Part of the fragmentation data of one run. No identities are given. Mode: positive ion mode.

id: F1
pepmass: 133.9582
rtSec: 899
masses: [74.935,86.084,86.097,90.905,90.950,92.951,97.955,98.010,100.945,108.960,109.020,111.966,113.965,114.054,114.964,115.964,116.072,117.001,122.020,128.950,131.938,131.976]
heights: [104,45,102,82,1000,53,47,88,291,146,53,51,793,59,176,119,47,94,59,113,88,957]

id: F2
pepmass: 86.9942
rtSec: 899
masses: [78.002,81.940,84.960]
heights: [716,225,1000]

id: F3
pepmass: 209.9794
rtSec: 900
masses: [84.962,85.964,90.907,90.949,102.973,125.947,125.986,130.966,144.002,159.972,162.010,163.979,164.975,168.989,172.015,179.898,181.976,185.023,188.000,190.958,203.938,206.006]
heights: [1000,102,93,137,208,72,331,220,261,83,139,236,76,148,72,83,86,169,72,76,130,93]

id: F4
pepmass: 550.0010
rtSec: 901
masses: [92.945,115.960,133.970,202.965,506.778,525.996,526.510,526.993,527.493,527.997,529.522,536.994,537.500,537.994,538.502,539.000,539.505,540.014]
heights: [48,183,157,53,44,74,51,1000,223,91,45,80,85,67,699,191,110,42]

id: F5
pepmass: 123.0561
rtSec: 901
masses: [79.020,80.050,84.962,88.955,90.949,96.044,97.955,99.923,99.950,100.946,107.061,108.960,111.972,112.940,113.965,114.968,116.971,117.960,123.057]
heights: [51,70,108,72,548,77,168,72,1000,188,41,93,105,41,612,45,100,592,576]

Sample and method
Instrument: maXis
Preparation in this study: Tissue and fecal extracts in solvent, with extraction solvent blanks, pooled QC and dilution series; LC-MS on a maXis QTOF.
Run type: pooled QC
Data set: CalTech murine model autism study
